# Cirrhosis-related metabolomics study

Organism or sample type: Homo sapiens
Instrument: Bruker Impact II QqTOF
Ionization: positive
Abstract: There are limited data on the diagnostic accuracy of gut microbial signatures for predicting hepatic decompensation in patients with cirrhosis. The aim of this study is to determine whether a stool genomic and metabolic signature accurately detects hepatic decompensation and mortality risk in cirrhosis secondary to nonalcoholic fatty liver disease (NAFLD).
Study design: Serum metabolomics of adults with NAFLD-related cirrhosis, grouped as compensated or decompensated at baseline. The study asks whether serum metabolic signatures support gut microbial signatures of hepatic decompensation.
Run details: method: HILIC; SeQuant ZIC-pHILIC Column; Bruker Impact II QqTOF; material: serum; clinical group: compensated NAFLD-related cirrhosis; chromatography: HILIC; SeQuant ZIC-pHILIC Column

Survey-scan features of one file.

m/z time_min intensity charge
82.030 23.33 9.8e2 -
140.074 23.35 6.1e2 -
132.107 23.35 5.9e2 -
329.218 23.36 6.6e2 -
125.076 23.36 6.0e2 -
116.991 23.37 4.4e2 -
73.068 23.39 4.7e2 -
177.011 23.40 4.7e2 -
173.992 23.40 5.1e2 -
235.058 23.45 4.7e2 -
329.219 23.46 5.7e2 -
217.044 23.46 7.3e2 -
159.002 23.48 5.3e2 -
172.995 23.51 4.3e2 -
217.047 23.54 5.0e2 -
173.991 23.55 6.2e2 -
157.023 23.55 1.1e3 -
123.060 23.60 3.7e2 -
305.972 23.61 6.9e2 -
329.221 23.64 4.3e2 -
219.060 23.65 4.1e2 -
173.991 23.66 5.1e2 -
125.076 23.66 5.3e2 -
329.217 23.68 4.6e2 -
72.085 23.69 5.0e2 -
217.044 23.70 7.1e2 -
128.076 23.74 7.2e2 -
159.002 23.75 6.1e2 -
143.059 23.78 4.6e2 -
172.994 23.79 4.2e2 -
205.072 23.80 4.2e2 -
143.060 23.83 6.3e2 -
116.991 23.83 5.5e2 -
73.069 23.84 5.6e2 -
132.107 23.85 5.6e2 -
177.013 23.86 5.8e2 -
116.076 23.86 5.5e2 -
128.076 23.88 8.6e2 -
172.996 23.88 5.0e2 -
125.076 23.89 6.4e2 -
329.216 23.89 4.3e2 -
82.030 23.91 9.7e2 -
217.044 23.92 7.2e2 -
159.002 23.95 5.2e2 -
143.060 23.95 5.9e2 -
163.024 23.97 8.3e2 -
329.218 23.97 5.3e2 -
116.075 23.98 4.9e2 -
175.033 24.01 7.5e2 -
125.076 24.01 6.0e2 -
173.990 24.02 5.5e2 -
126.060 24.02 5.2e2 -
205.072 24.04 3.8e2 -
177.013 24.04 6.3e2 -
73.068 24.04 4.5e2 -
126.061 24.07 4.8e2 -
329.218 24.09 5.8e2 -
217.044 24.09 5.4e2 -
305.974 24.10 8.0e2 -
140.074 24.11 5.8e2 -
116.991 24.13 5.7e2 -
172.995 24.14 5.0e2 -
143.060 24.16 5.5e2 -
175.034 24.17 6.2e2 -
132.107 24.18 4.5e2 -
329.220 24.18 4.5e2 -
159.002 24.24 6.4e2 -
329.218 24.28 4.7e2 -
73.068 24.29 7.0e2 -
217.043 24.29 6.5e2 -
143.059 24.29 6.1e2 -
126.060 24.29 5.4e2 -
157.022 24.30 9.4e2 -
177.014 24.31 4.4e2 -
173.991 24.33 6.7e2 -
125.076 24.35 5.7e2 -
163.024 24.38 6.9e2 -
329.220 24.38 6.0e2 -
126.059 24.38 4.8e2 -
217.045 24.38 5.5e2 -
143.060 24.39 6.6e2 -
315.240 24.45 1.1e3 -
82.030 24.51 8.0e2 -
143.059 24.52 6.3e2 -
305.975 24.53 5.8e2 -
175.034 24.53 8.0e2 -
132.108 24.53 6.6e2 -
217.048 24.57 5.9e2 -
132.107 24.57 5.6e2 -
305.972 24.57 5.2e2 -
177.013 24.57 4.6e2 -
175.034 24.61 5.3e2 -
159.002 24.63 5.5e2 -
173.991 24.64 6.1e2 -
127.044 24.64 4.4e2 -
73.068 24.64 5.3e2 -
125.076 24.65 6.9e2 -
217.044 24.65 6.2e2 -
132.107 24.65 5.9e2 -
143.059 24.70 6.2e2 -
